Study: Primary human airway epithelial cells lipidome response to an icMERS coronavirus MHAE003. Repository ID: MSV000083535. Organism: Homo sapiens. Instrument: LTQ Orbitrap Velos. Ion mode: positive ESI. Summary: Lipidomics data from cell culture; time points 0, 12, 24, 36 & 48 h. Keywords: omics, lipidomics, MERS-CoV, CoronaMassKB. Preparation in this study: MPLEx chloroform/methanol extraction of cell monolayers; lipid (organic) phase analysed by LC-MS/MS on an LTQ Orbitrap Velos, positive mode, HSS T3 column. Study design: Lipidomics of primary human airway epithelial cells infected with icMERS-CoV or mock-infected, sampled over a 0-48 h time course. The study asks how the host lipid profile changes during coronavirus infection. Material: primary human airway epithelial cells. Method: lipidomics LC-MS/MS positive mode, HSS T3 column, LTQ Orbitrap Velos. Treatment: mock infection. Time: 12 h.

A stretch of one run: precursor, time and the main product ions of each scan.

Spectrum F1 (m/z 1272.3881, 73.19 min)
strong (>30%): 608.8653 636.8990 664.9501
weak (<5%): 609.6007 665.9747

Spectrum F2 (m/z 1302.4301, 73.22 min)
strong (>30%): 636.6987 637.7038 638.7064 664.7303 665.7345 666.7374
medium (5-30%): 352.3932
weak (<5%): 353.3955 554.4471 619.6996 647.7154 888.7934 1159.8441 1233.4103 1268.6049 1297.3069

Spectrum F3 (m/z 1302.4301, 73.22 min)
strong (>30%): 636.9534 637.9332 638.9293 664.9899 665.9747 666.9570

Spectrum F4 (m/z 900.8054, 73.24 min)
strong (>30%): 664.9570
medium (5-30%): 882.2039 883.2269
weak (<5%): 665.5945 864.3313 865.2386 884.1398

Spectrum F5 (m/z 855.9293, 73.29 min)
strong (>30%): 838.1365
medium (5-30%): 772.0101 796.1278 798.0695 800.0857 814.1289 820.1190 837.1276 839.2552
weak (<5%): 519.7443 561.7981 603.8173 645.9601 687.7874 730.0679 739.8906 799.1536 826.1254

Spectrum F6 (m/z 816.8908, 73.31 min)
strong (>30%): 759.0837 799.0771
medium (5-30%): 184.1360 452.7256 494.7608 532.8707 548.7706 560.8799 562.8766 566.8250 580.8291 631.7441 767.0770 775.0422 781.2181 782.2042 785.0726 800.1683

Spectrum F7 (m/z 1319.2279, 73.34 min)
strong (>30%): 708.9604 709.8586 1302.7156
medium (5-30%): 681.4277 714.0581 732.0055 736.0334 736.8575 1079.9387 1170.5704 1208.4417 1234.7665 1260.6334 1261.6429 1277.5865 1291.9460 1301.8319 1303.6351

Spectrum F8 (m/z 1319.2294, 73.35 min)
strong (>30%): 680.9297 708.9357 734.9454 1300.8756 1301.7698
medium (5-30%): 531.6880 654.0118 666.4249 694.9043 714.8442 736.8983 879.1434 1231.7275 1235.7557 1259.7469 1260.6807 1273.3954 1294.0133

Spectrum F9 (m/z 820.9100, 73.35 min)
strong (>30%): 802.3264
medium (5-30%): 506.9175 507.8976 535.9199 563.0052 563.9623 591.9939 803.3033
weak (<5%): 534.9348 591.0499

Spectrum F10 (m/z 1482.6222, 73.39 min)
strong (>30%): 818.9033 819.9061
medium (5-30%): 664.7306 665.7354
weak (<5%): 562.6263

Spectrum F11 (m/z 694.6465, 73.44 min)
strong (>30%): 352.3907 356.3874 357.3909 548.6112 675.7575
medium (5-30%): 207.7741 269.2470 300.3233 338.3770 339.3796 353.3949 428.9838 486.0778 520.5817 596.6130 664.7168 684.8835 690.5575

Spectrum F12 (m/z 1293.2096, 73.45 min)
strong (>30%): 680.8729 708.9375
medium (5-30%): 652.7870 666.8988 706.8984 1233.6703 1274.6595 1275.7876
weak (<5%): 694.8914 734.9895 736.6654 927.0457 949.0677 1042.2698 1053.1255 1231.7592 1259.9496 1262.3081

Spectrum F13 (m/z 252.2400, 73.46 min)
strong (>30%): 180.2280
medium (5-30%): 138.1690 153.1786 180.9160
weak (<5%): 154.0929

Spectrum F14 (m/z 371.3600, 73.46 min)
strong (>30%): 135.1578 137.1401 162.1504 163.1912 164.1581 203.2355 329.3811

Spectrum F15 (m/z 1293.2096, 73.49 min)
strong (>30%): 694.8096 708.7968 709.8660 734.8969 1277.6833
medium (5-30%): 666.6400 680.8044 681.8578 682.8448 692.7930 710.8603 723.1569 736.9567 1042.4038 1043.1569 1235.0752 1235.6869 1276.6504

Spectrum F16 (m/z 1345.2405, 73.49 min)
strong (>30%): 664.9496 666.0090 679.0299 680.0616 680.9358 1327.0707 1327.7217
medium (5-30%): 667.0845 737.1296 739.1449 740.0542 740.8708 742.8871 949.9062 1133.8319 1285.6565 1287.7306 1301.6852

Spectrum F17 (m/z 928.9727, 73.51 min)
strong (>30%): 911.3434 912.2866
medium (5-30%): 872.2133 873.2520 894.3431 910.3684
weak (<5%): 855.1925 869.2676 871.1763 893.3000

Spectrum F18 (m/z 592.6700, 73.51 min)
strong (>30%): 591.6635 592.6737
weak (<5%): 592.3409 592.3850 592.4274 592.4700 592.5139 592.8643 592.9061 592.9496

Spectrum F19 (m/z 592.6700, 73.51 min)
strong (>30%): 574.8170

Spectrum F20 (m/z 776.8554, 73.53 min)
strong (>30%): 776.8569
medium (5-30%): 272.2942 296.3304 300.3253
weak (<5%): 216.2315 244.2628 254.2838 268.2995 282.3149 328.3571 356.3881 758.8463

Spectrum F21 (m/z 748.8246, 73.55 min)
strong (>30%): 731.0212 731.9966
medium (5-30%): 552.7294 594.8795 607.8120 688.9194 703.0374 730.2518
weak (<5%): 184.1235 412.5083 480.6797 510.7612 660.9915 675.1133 692.9956 715.0131 718.8934 739.8937

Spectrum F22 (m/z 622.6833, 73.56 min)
strong (>30%): 298.3724 578.8414 604.8001
medium (5-30%): 285.2946 299.1358 301.0109 492.7896 534.7745 564.8333 566.7155 576.9904 605.7410

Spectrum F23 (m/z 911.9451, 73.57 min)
strong (>30%): 894.2294
medium (5-30%): 854.2034 876.2546 893.3190
weak (<5%): 281.3497 477.4978 491.7277 547.7103 800.0759 828.0865 836.2247 852.1718 856.0992 866.1968 870.2800 880.2810 882.2827 895.2537

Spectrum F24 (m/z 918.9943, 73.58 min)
strong (>30%): 864.0564 885.2371 901.2278 902.2295 903.2067
medium (5-30%): 550.8120 564.8351 594.8708 595.9320 606.9508 607.9242 611.8448 650.9188 651.9628 667.5822 861.9615 867.2990 884.3569

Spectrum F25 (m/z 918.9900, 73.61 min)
strong (>30%): 884.2145 900.2887 901.2323 902.1801
medium (5-30%): 550.8718 578.8522 594.8376 606.9011 650.9642 863.2878 866.2570 883.4155
weak (<5%): 591.9111 593.8255 858.3479 872.2615 885.2371 887.1711

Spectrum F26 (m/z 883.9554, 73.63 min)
strong (>30%): 866.2042
medium (5-30%): 826.1473 828.0997 848.1460 865.1862 867.2010
weak (<5%): 519.7775 740.0764 758.1753 771.1167 772.0615 800.1821 810.2230 814.1619 824.1465 827.1396 842.2311 852.3634

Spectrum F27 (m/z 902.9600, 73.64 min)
strong (>30%): 665.9777 667.0027 885.2366 886.2102
medium (5-30%): 603.8864 664.9764 789.1410 790.1979 847.1024 868.2411 884.2327
weak (<5%): 619.0717 815.1570 843.2122 845.0863 846.1112 866.2772 867.2373

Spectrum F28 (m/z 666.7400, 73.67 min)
strong (>30%): 648.0424
medium (5-30%): 649.0220

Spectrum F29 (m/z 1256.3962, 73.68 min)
strong (>30%): 680.9004 694.6268 695.8973 1197.4908 1201.4025 1238.8970 1239.5652
medium (5-30%): 652.7009 669.8982 670.8925 724.9268 984.3778 989.3418 1046.0248 1171.6772 1183.1970 1199.7109 1240.5668

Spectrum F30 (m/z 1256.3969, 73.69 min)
strong (>30%): 694.9180 695.9033 1196.5269 1238.6544
medium (5-30%): 582.1298 650.8358 653.8263 667.8978 670.0585 708.8009 722.9898 1182.6608 1197.4000 1199.6722 1200.5210 1210.6898 1212.7306 1239.5261
